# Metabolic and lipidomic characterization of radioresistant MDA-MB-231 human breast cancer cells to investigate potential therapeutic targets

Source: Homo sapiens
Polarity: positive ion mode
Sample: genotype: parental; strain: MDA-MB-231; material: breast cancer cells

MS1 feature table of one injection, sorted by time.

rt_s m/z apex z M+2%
109 1083.1 1.5e4 - -
109 600.2 1.5e4 - -
109 834.1 2.0e4 - -
109 1037.3 1.8e4 - -
109 763.6 1.6e4 - -
109 830.8 1.4e4 - -
109 784.5 2.9e4 - -
109 811.8 1.8e4 - -
110 564.4 2.0e4 - -
110 1068.6 1.7e4 - -
110 686.2 1.4e4 - -
110 625.9 1.4e4 - -
110 734.5 3.0e4 - -
110 732.1 2.6e4 - -
110 796.5 2.0e4 - -
110 596.3 1.9e4 - -
110 816.4 1.6e4 - -
110 508.4 1.5e4 - -
110 504.5 1.4e4 - -
110 780.4 1.4e4 - -
110 808.8 1.9e4 1 -
110 686.1 1.7e4 - -
110 777.1 1.6e4 - -
110 690.4 1.5e4 - -
110 825.7 1.5e4 - -
110 827.2 1.5e4 - -
110 798.8 2.2e4 - -
110 797.8 1.7e4 - -
110 776.4 1.6e4 - -
110 537.4 1.6e4 - -
110 670.7 1.5e4 - -
110 609.3 2.6e4 - -
110 808.6 2.1e4 - -
110 794.4 1.9e4 1 -
110 822.1 1.9e4 - -
110 599.0 1.7e4 - -
110 675.9 1.6e4 - -
110 591.0 1.5e4 - -
110 578.1 2.6e4 - -
110 748.5 2.2e4 - -
110 833.7 1.9e4 - -
110 600.5 1.7e4 - -
110 832.1 1.6e4 - -
110 596.9 1.6e4 - -
110 773.0 1.5e4 - -
110 532.2 2.3e4 - -
110 1009.8 2.2e4 - -
110 593.5 2.2e4 - -
110 815.3 2.0e4 - -
110 1008.6 1.8e4 - -
110 628.9 1.5e4 - -
110 828.3 1.4e4 - -
110 782.7 2.8e4 - -
110 703.0 1.6e4 - -
110 623.3 1.5e4 - -
111 1009.4 2.7e4 - -
111 640.9 2.3e4 - -
111 522.4 1.5e4 - -
111 1034.6 1.4e4 - -
111 762.7 2.6e4 - -
111 592.2 2.0e4 - -
111 812.6 1.8e4 - -
111 628.0 1.6e4 - -
111 735.5 2.1e4 - -
111 562.5 1.6e4 - -
111 840.8 1.5e4 - -
111 817.3 2.7e4 - -
111 985.4 2.2e4 - -
111 705.4 1.5e4 - -
111 612.8 1.9e4 - -
111 591.0 1.8e4 - -
111 627.5 1.5e4 - -
111 687.1 1.5e4 - -
111 826.0 1.5e4 - -
111 504.5 1.4e4 - -
111 613.2 1.6e4 - -
111 565.0 1.6e4 - -
111 1070.7 1.5e4 1 -
111 831.5 1.4e4 - -
111 721.4 2.4e4 - -
111 601.0 1.9e4 - -
111 631.4 1.8e4 1 -
111 744.5 1.8e4 - -
111 793.0 1.5e4 - -
111 758.9 2.4e4 - -
111 607.9 2.2e4 - -
111 614.9 2.0e4 - -
111 772.5 1.7e4 - -
111 825.8 1.7e4 - -
111 1056.1 1.7e4 - -
111 676.7 1.5e4 - -
111 670.9 1.5e4 - -
112 627.1 2.8e4 - -
112 810.5 2.3e4 - -
112 811.5 2.0e4 - -
112 730.5 1.4e4 - -
112 684.1 1.9e4 - -
112 609.7 1.8e4 - -
112 822.6 1.7e4 1 -
112 734.5 2.8e4 - -
112 790.3 2.7e4 - -
112 794.7 1.7e4 - -
112 721.6 1.6e4 - -
112 830.8 1.5e4 - -
112 834.3 1.8e4 - -
112 1034.9 1.8e4 - -
112 1168.4 1.7e4 - -
112 809.6 1.6e4 - -
112 770.5 1.5e4 - -
112 703.4 2.0e4 - -
112 1042.9 1.9e4 1 -
112 578.4 3.0e4 - -
112 817.8 2.5e4 - -
112 774.6 2.2e4 - -
112 806.4 1.7e4 - -
112 986.4 1.7e4 - -
112 580.5 1.7e4 - -
112 1035.5 1.9e4 - -
112 508.3 1.5e4 - -
112 591.6 1.5e4 - -
112 612.0 2.2e4 - -
112 585.3 2.1e4 - -
112 640.3 1.8e4 - -
112 642.0 1.8e4 - -
112 792.5 1.7e4 - -
112 564.5 1.5e4 - -
112 1055.7 1.5e4 - -
112 918.3 1.4e4 - -
113 774.6 2.2e4 - -
113 614.8 2.0e4 - -
113 562.8 2.2e4 - -
113 671.3 1.9e4 - -
113 791.0 1.8e4 - -
113 824.6 1.7e4 - -
113 1038.8 1.6e4 1 -
113 1072.3 1.6e4 - -
113 772.5 1.5e4 - -
113 806.7 1.5e4 - -
113 769.5 1.5e4 - -
113 609.8 2.8e4 - -
113 626.1 1.8e4 - -
113 677.2 1.6e4 - -
113 625.5 1.6e4 - -
113 1034.5 1.5e4 - -
113 805.9 1.5e4 - -
113 816.9 2.5e4 - -
113 590.8 2.0e4 - -
113 598.6 1.7e4 - -
113 1009.7 2.2e4 - -
113 815.8 1.9e4 - -
113 575.7 1.9e4 - -
113 612.4 1.8e4 1 -
113 1036.6 1.8e4 - -
113 813.1 1.6e4 - -
113 734.5 3.0e4 - -
113 704.5 2.4e4 - -
113 793.2 1.7e4 - -
113 731.9 1.6e4 - -
113 808.6 2.2e4 - -
113 783.5 2.0e4 - -
113 810.8 1.7e4 - -
113 628.4 1.5e4 - -
113 820.9 2.3e4 - -
113 607.6 2.2e4 - -
113 532.2 2.0e4 - -
113 757.7 1.6e4 - -
113 814.4 1.6e4 - -
113 987.6 1.5e4 - -
113 485.0 1.5e4 - -
113 522.7 1.5e4 - -
113 718.9 1.5e4 - -
113 1015.4 1.4e4 - -
114 985.3 2.2e4 - -
114 790.3 2.1e4 - -
114 820.9 1.8e4 - -
114 744.4 1.8e4 - -
114 1038.0 1.6e4 - -
114 1037.8 1.5e4 - -
114 820.3 2.6e4 - -
114 808.5 2.5e4 - -
114 815.3 2.4e4 - -
114 616.6 1.8e4 - -
114 768.7 1.8e4 - -
114 591.0 1.6e4 - -
114 822.6 2.0e4 - -
114 1060.3 1.5e4 1 -
114 561.2 1.4e4 - -
114 895.5 2.1e4 - -
114 1030.8 2.1e4 - -
114 758.0 2.1e4 - -
114 826.3 1.8e4 - -
114 773.6 1.4e4 - -
114 759.3 3.0e4 - -
114 746.5 2.9e4 - -
114 611.8 2.2e4 - -
114 718.6 2.1e4 - -
114 794.4 1.7e4 - -
114 749.4 1.5e4 - -
114 537.0 1.5e4 - -
114 768.5 2.7e4 1 -
114 796.7 2.0e4 - -
114 1070.8 1.9e4 1 -
114 837.7 1.7e4 - -
114 480.9 1.6e4 - -
114 814.1 1.5e4 - -
114 1169.4 1.5e4 - -
114 805.2 2.8e4 - -
114 623.1 2.0e4 - -
114 641.0 2.0e4 - -
114 822.2 1.9e4 - -
114 796.8 1.8e4 - -
114 754.5 1.6e4 1 -
114 1065.1 1.5e4 - -
114 1044.7 1.5e4 - -
114 798.5 2.1e4 - -
114 824.2 1.8e4 - -
114 772.8 1.8e4 - -
114 1042.6 1.7e4 - -
114 633.0 1.6e4 - -
114 812.6 1.5e4 - -
114 622.4 1.4e4 - -
114 600.9 1.4e4 - -
115 821.7 1.8e4 - -
115 824.2 1.5e4 - -
115 780.5 1.5e4 - -
115 624.7 2.9e4 - -
115 718.3 1.9e4 - -
115 774.4 1.7e4 - -
115 623.1 1.6e4 - -
115 600.1 1.5e4 - -
115 592.5 2.3e4 - -
115 1035.2 2.0e4 - -
115 580.0 2.0e4 - -
115 986.6 1.7e4 - -
115 1080.9 1.7e4 - -
115 617.2 1.6e4 - -
115 908.2 1.5e4 - -
115 766.5 1.5e4 - -
115 821.4 1.8e4 - -
115 600.8 1.7e4 - -
115 535.1 1.5e4 - -
115 810.9 1.7e4 - -
115 533.2 1.4e4 - -
115 944.0 1.4e4 1 -
115 564.2 2.2e4 - -
115 1014.4 2.1e4 - -
115 577.8 2.1e4 - -
115 768.6 2.0e4 - -
115 685.2 1.9e4 - -
115 792.2 1.8e4 - -
115 1086.5 1.5e4 1 -
115 735.5 1.9e4 - -
115 616.9 1.7e4 - -
115 832.2 1.5e4 - -
115 686.0 1.4e4 - -
115 721.4 2.2e4 - -
115 537.2 1.9e4 - -
115 793.4 1.6e4 - -
116 611.6 2.9e4 - -
116 595.9 2.4e4 - -
116 720.8 2.2e4 - -
116 586.4 1.8e4 - -
116 632.4 1.4e4 - -
116 1009.8 2.8e4 - -
116 896.1 2.1e4 - -
116 826.6 2.2e4 - -
116 1101.8 1.8e4 - -
116 1042.9 1.9e4 - -
116 1130.1 1.5e4 - -
116 623.9 1.5e4 - -
116 789.8 2.9e4 - -
116 796.5 1.8e4 - -
116 626.4 1.8e4 - -
116 1015.0 1.6e4 - -
116 615.6 1.5e4 - -
116 1057.4 1.4e4 - -
116 591.1 1.8e4 - -
116 627.3 1.7e4 - -
116 775.3 1.6e4 - -
116 1073.1 1.5e4 - -
116 613.9 1.5e4 - -
116 810.6 2.2e4 1 -
116 772.4 1.5e4 - -
116 1037.0 1.4e4 - -
116 508.6 2.0e4 - -
116 843.4 1.8e4 1 -
116 944.9 1.5e4 - -
117 789.8 2.6e4 - -
117 795.4 1.8e4 - -
117 763.6 1.4e4 - -
117 733.6 3.0e4 - -
117 817.3 2.7e4 - -
117 642.9 1.8e4 - -
117 580.9 1.7e4 - -
117 687.6 1.7e4 - -
117 744.5 1.5e4 - -
117 670.2 1.4e4 - -
117 1037.5 2.0e4 - -
117 684.9 1.9e4 - -
117 1014.3 2.9e4 1 -
117 532.1 2.1e4 1 -
117 612.7 1.8e4 - -
117 703.7 1.6e4 - -
117 766.4 1.6e4 - -
117 1040.8 1.5e4 - -
117 640.0 1.4e4 - -
117 720.8 2.0e4 - -
117 537.2 1.9e4 - -
117 616.1 1.7e4 - -
118 1036.6 2.0e4 - -
118 623.3 1.8e4 - -
118 596.8 1.5e4 - -
118 822.0 1.5e4 - -
118 730.6 1.5e4 - -
118 623.9 1.4e4 - -
118 625.4 2.3e4 - -
118 585.4 1.5e4 - -
118 1055.6 1.4e4 - -
118 817.5 2.5e4 - -
118 1072.3 2.3e4 - -
118 825.0 1.6e4 - -
118 780.5 1.4e4 - -
118 608.0 2.0e4 - -
118 810.2 1.7e4 - -
118 831.5 1.4e4 - -
118 768.5 1.9e4 - -
118 985.4 2.1e4 1 -
118 895.9 1.8e4 - -
118 564.8 1.6e4 - -
118 785.7 2.6e4 - -
119 808.3 1.6e4 - -
119 1009.0 2.6e4 - -
119 718.8 1.6e4 - -
119 793.2 1.5e4 - -
119 585.5 1.4e4 - -
119 823.0 1.7e4 1 -
119 782.1 1.5e4 - -
119 825.8 1.7e4 - -
119 706.8 1.6e4 - -
119 790.0 2.3e4 - -
